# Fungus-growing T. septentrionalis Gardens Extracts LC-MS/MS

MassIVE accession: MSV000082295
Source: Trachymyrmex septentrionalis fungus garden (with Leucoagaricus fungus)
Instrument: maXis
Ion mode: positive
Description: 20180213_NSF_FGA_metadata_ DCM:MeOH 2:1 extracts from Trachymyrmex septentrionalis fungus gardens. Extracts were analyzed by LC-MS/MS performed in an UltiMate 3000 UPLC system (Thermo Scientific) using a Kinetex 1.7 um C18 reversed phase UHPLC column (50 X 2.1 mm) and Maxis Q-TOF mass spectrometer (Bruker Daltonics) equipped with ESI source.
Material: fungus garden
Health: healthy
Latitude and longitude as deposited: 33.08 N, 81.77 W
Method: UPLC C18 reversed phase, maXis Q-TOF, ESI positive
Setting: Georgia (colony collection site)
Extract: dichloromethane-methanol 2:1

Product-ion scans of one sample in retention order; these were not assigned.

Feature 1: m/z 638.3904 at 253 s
131.0672 148
132.1042 163
133.0974 132
145.1031 204
164.0776 163
177.1134 754
204.8991 146
235.1634 161
265.1614 137
268.0952 202
314.8697 150
327.1713 100
368.9613 130
369.1392 246
428.2608 104
470.9650 102
481.1155 169
485.2947 130
518.0186 96
536.0030 148
540.0132 300
576.0273 119
582.0591 119
600.9573 115
602.0228 999
603.0231 349
604.0360 117
619.9606 133

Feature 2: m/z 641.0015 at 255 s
131.0462 91
146.0957 129
172.0336 80
177.1150 163
242.1401 83
258.0681 85
276.1491 84
329.0833 56
374.1299 61
380.8369 65
382.9265 60
437.2187 57
459.0533 71
485.0656 80
490.0278 56
518.0203 55
537.1047 61
541.9893 73
552.9832 57
556.9381 58
558.8776 82
581.1355 75
582.0137 69
599.9123 57
601.9501 72
602.0227 999
602.1355 78
603.0256 197

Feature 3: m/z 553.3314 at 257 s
102.0555 226
117.0900 158
124.0806 241
131.0667 184
133.0855 999
144.0740 396
175.0960 376
177.1095 237
190.1214 271
203.0769 194
211.0542 148
217.1015 135
221.1271 307
232.9696 229
283.1692 229
318.9693 239
341.2445 138
349.2008 135
361.0678 135
365.1643 172
368.7937 131
374.8660 138
396.0014 123
398.9966 164
434.0828 123
447.2522 150
540.0020 202
551.8143 208

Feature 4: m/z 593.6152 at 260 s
115.0783 171
117.0901 221
124.0813 184
132.1018 190
133.0873 999
155.0860 155
168.1045 200
175.0788 160
177.1152 682
199.0979 119
199.1255 154
203.1281 117
221.1175 123
221.1413 216
261.1272 233
263.1446 123
265.1518 125
283.0912 163
283.1984 122
350.1844 137
352.2070 137
378.7460 117
379.2559 145
415.7898 120
431.6693 116
459.0708 122
465.2648 120
473.2272 145

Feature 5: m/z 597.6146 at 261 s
124.0797 195
129.0897 88
131.0735 218
133.0349 93
133.0868 999
146.0914 88
152.0611 92
155.0979 92
159.0775 143
160.0466 133
168.1088 270
175.0976 108
177.1126 466
179.0263 138
180.1054 108
188.1001 144
221.1439 193
229.0266 120
239.1545 132
277.1028 92
305.1501 99
309.2018 276
372.2284 102
393.2202 123
435.2112 103
523.2767 111
579.8417 99
580.5284 95

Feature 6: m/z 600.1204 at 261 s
102.0664 142
133.0844 999
133.1202 156
134.0790 116
134.1066 229
146.1057 163
168.1003 158
177.1124 390
199.1244 127
221.1399 180
239.1488 135
240.1618 112
241.1417 129
243.1160 132
258.9027 120
265.1708 225
277.0936 120
283.1791 129
310.2061 175
334.9587 137
413.7778 135
435.1834 112
452.9899 131
470.8196 140
481.2636 121
516.1362 112
522.9806 131
542.0789 169

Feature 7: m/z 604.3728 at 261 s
111.0770 199
117.0880 166
124.0271 192
124.0798 309
133.0861 999
144.0676 231
152.0540 144
155.0961 160
166.0844 267
177.1123 820
178.1129 187
196.0850 221
199.0896 187
199.1270 178
212.1245 134
221.1409 202
231.1110 133
239.1460 134
270.1144 126
278.9066 151
283.1767 129
412.7142 214
431.7839 134
437.1961 155
481.2565 172
519.7708 150
537.2825 139
544.7146 190

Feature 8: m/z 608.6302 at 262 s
102.0668 161
111.0699 140
120.0735 140
131.0753 127
133.0856 999
135.0907 108
159.1006 109
166.0930 123
169.1277 108
177.1149 401
178.1176 148
188.1003 143
190.1148 125
193.0006 133
199.1255 166
209.1043 145
218.0995 120
219.1165 165
221.1391 231
222.1462 131
262.1211 116
265.1657 116
288.1520 107
340.1782 120
349.1898 104
357.0658 126
359.2016 171
569.3132 109

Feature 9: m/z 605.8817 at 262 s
102.0707 399
117.0926 185
124.0772 499
131.0710 181
133.0856 999
144.0802 207
155.1056 164
176.1016 203
177.1140 567
178.1160 218
188.0859 170
196.0852 225
197.0654 179
199.1176 216
205.0479 222
218.0931 249
221.0507 284
221.1424 203
226.0861 198
265.0764 255
265.1728 181
383.6893 207
394.1971 220
394.8994 188
442.7606 207
446.5260 185
463.2265 207
569.3195 253

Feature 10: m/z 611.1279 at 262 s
111.0681 137
117.0913 99
124.0778 101
133.0850 999
155.0958 74
157.0875 83
159.1067 174
166.0856 98
177.1098 318
178.1257 108
180.0305 89
203.0525 86
210.1124 95
221.1424 170
236.1277 102
237.1263 89
259.1093 75
265.1676 119
273.0724 126
309.1839 88
344.8724 105
393.2051 88
435.0549 80
481.2574 103
513.0289 80
526.2816 103
569.2960 82
577.1821 100

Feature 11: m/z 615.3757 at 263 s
102.0675 412
124.0741 116
133.0821 999
143.0626 176
155.0992 374
168.1059 347
177.1127 379
193.1072 241
197.0895 234
199.0519 107
210.1143 135
218.0939 156
219.1248 119
232.1244 241
244.0441 130
265.1654 213
270.0040 127
327.1964 107
352.7695 117
376.2000 163
391.2230 155
395.2248 112
438.2530 129
481.2621 127
491.8176 133
521.9336 111
522.2721 120
572.0413 116

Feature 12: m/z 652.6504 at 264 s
107.0712 136
117.0933 257
122.0601 130
124.0820 238
131.0697 186
133.0853 999
146.0904 129
155.0945 151
168.1060 121
175.0967 226
177.1100 954
188.1070 182
200.0222 137
221.1381 489
236.0579 111
254.1324 166
262.1241 132
265.1615 137
349.1750 218
371.2283 112
384.7095 109
440.4940 122
481.2712 147
508.5409 160
525.3287 116
551.3144 122
604.3627 114
633.3087 113

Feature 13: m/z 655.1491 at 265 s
102.0658 193
111.0735 174
113.0551 103
117.0991 85
124.0813 339
131.0693 176
133.0857 999
134.0739 82
144.0785 121
146.0939 71
152.0535 73
155.1038 77
166.0851 75
177.1137 382
190.1064 90
199.1232 96
204.0664 68
219.1182 68
221.1367 221
226.0680 81
232.1302 120
236.0553 63
239.1558 93
265.1576 95
309.1975 64
349.1938 73
523.3005 85
613.3804 65

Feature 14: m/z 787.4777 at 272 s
102.0672 139
113.0582 211
117.0879 237
124.0825 385
131.0716 300
132.0697 133
133.0862 999
135.0970 116
144.0776 118
146.0955 235
164.1010 129
175.0939 217
177.1138 400
179.1216 147
190.1315 119
218.1106 134
221.1423 515
237.0881 124
243.1509 127
265.1704 198
267.1077 134
276.1596 125
300.1373 116
317.1983 127
387.2167 128
397.2320 120
681.6001 157
773.4498 143

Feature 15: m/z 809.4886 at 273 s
102.0628 110
117.0927 89
124.0801 156
131.0662 140
133.0853 999
146.0918 219
159.0999 203
161.1206 87
166.0931 92
167.0043 125
168.1095 142
175.0937 188
177.1119 955
196.0800 90
221.1393 392
229.1351 94
239.1494 85
276.1697 104
283.1821 148
397.0337 94
405.2207 91
421.2385 96
485.3099 102
622.0035 83
644.0174 84
701.4011 94
738.6631 120
760.7277 121

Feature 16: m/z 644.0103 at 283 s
102.0755 254
117.0869 141
133.0868 652
144.0802 159
177.1160 135
210.1171 333
219.1204 139
227.9478 134
279.1782 141
286.1310 174
287.1755 132
305.1608 145
353.2209 143
398.0917 164
401.0168 147
403.2048 199
435.2463 132
481.2489 174
511.0640 157
540.0115 203
602.0148 999
602.0521 335
602.0953 190
603.0450 337
604.3276 174
637.9951 132
640.3429 139
640.9760 248

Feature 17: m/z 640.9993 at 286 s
97.9926 103
116.0694 112
117.0829 104
124.0777 109
166.1275 110
177.1130 136
188.0942 87
191.1357 77
211.0321 69
221.1251 75
284.1408 101
321.2166 115
455.9694 109
518.7964 72
522.0150 58
540.0164 57
554.9382 71
555.0234 100
555.8300 93
558.7283 106
577.0282 66
582.0322 144
585.0146 69
602.0198 999
603.0231 238
604.0009 57
610.3347 58
640.9984 325

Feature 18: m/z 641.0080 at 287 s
133.0850 160
177.1149 157
191.9784 160
211.8518 112
252.1375 97
283.0303 107
296.9394 119
306.1508 200
307.0427 134
337.9770 128
350.9430 96
377.2436 135
389.9640 115
393.9577 108
441.3087 97
476.9297 136
477.1754 98
518.0223 131
518.1398 101
519.0096 143
572.3131 200
580.6567 105
582.0469 103
583.0032 100
602.0275 999
603.0150 97
616.9216 122
635.9979 98

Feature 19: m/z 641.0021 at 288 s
172.0386 115
174.0713 186
215.0088 182
221.1380 268
288.9326 142
344.8764 172
383.1494 188
413.2617 152
413.3376 120
421.1411 215
423.2991 107
469.9855 136
477.9912 115
506.2806 124
509.0481 124
539.9937 138
562.0168 184
569.3092 190
579.2927 142
581.9328 174
587.2024 115
591.0225 132
602.0350 999
603.0161 126
603.0499 251
604.0314 156
619.6025 142
631.0144 290

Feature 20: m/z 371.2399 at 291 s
186.9202 524
186.9628 701
189.1098 580
206.9661 653
228.9082 516
229.9187 588
247.9128 556
258.9808 870
265.1292 620
270.9576 838
279.9768 580
281.9916 870
287.9610 709
288.9839 677
297.0503 725
300.9838 637
308.9952 645
313.9471 999
323.9625 846
324.3304 677

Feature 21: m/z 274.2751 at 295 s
96.0327 61
106.0853 82
145.0653 105
212.2418 47
241.2323 54
256.2595 261
257.2650 72
274.2716 999

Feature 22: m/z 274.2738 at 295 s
104.0709 250
106.0879 562
110.1087 428
124.0828 172
145.0693 178
149.0312 195
158.9350 264
171.0810 215
212.2400 207
219.0861 89
221.0378 293
227.1448 132
230.2513 425
231.2520 146
241.2383 241
255.9714 189
256.2289 465
256.2593 999
256.3080 195
257.2539 230
257.7742 103
258.2107 146
268.9896 215

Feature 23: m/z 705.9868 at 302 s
118.9897 109
167.0075 165
176.0094 172
178.0842 121
189.0801 105
191.1164 146
205.1223 144
240.1079 122
295.2318 87
310.9871 99
370.8912 155
409.1577 133
446.0266 116
489.9589 112
508.6161 168
585.0397 134
586.9990 83
587.3045 93
608.9856 92
628.3273 114
644.0294 999
644.2330 85
645.0101 170
672.2759 112
675.9398 88
685.9896 117
703.2853 90
705.9877 272

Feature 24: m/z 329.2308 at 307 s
132.0905 51
194.9708 91
201.9549 165
205.1204 99
208.1363 121
228.8543 161
229.0755 218
245.9227 68
261.1865 141
287.2037 121
299.0519 73
329.2325 999

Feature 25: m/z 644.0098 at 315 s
120.0874 145
177.1069 89
196.1041 150
222.0388 134
261.9637 120
366.2263 199
376.1339 99
455.9914 127
458.0257 134
480.3791 88
524.8522 107
531.9881 129
537.9966 156
551.2877 76
561.9699 127
562.0001 89
563.0063 108
564.1140 80
581.9982 99
586.9440 96
602.0343 239
602.1242 100
603.0356 123
604.0334 135
621.0313 112
639.9594 147
642.3652 121
644.0155 999

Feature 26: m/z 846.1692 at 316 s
131.0840 54
209.1248 67
214.1525 50
225.1433 208
262.7849 55
356.0337 45
527.2625 43
557.0370 70
562.1278 58
643.9385 56
644.0106 999
645.0063 100
645.0575 70
646.0112 49
696.9435 44
744.9943 45

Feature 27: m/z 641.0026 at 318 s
133.1016 125
215.1493 147
326.8881 157
393.3107 130
400.8371 128
454.2719 132
467.2327 151
474.9997 136
477.0175 166
477.9947 128
481.2758 125
482.2482 138
511.0178 145
515.9708 123
520.0239 168
537.0581 119
540.0308 261
557.0363 125
558.9185 125
581.9982 162
588.2351 117
602.0268 999
603.0325 183
604.0693 140
618.9943 119
619.9677 174
623.0430 200
632.9968 138

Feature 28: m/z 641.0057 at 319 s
146.1007 215
315.0915 125
319.2686 191
321.0714 201
336.9557 234
357.1612 185
359.8651 109
410.1680 188
419.1157 147
422.9599 185
424.7030 272
431.0235 93
439.1422 152
505.8858 177
553.1682 169
561.3110 169
562.0284 210
571.2091 128
581.9893 237
591.1093 114
601.8911 120
601.9628 133
602.0266 999
603.0169 93
603.0546 177
617.2236 112
622.0098 136
641.0031 449

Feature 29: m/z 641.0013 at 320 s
118.9868 82
129.0720 86
221.9839 74
286.0017 72
297.1472 54
298.1566 65
304.1028 53
373.2205 64
404.2023 67
409.1921 59
410.1685 60
443.4879 56
451.1042 52
455.9974 57
515.0613 61
537.9890 64
538.9622 63
540.0190 57
550.0172 57
568.9791 53
581.9978 109
584.5078 77
590.2797 60
596.9293 54
602.0257 999
603.0177 72
611.3338 77
641.0029 60

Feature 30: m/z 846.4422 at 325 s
119.0846 563
120.0887 133
135.0806 96
140.0745 44
147.0625 125
156.0435 45
281.1278 100
282.1401 56
356.2399 48
415.2080 408
416.2126 167
428.2567 60
437.1935 999
438.2103 43
471.1733 53
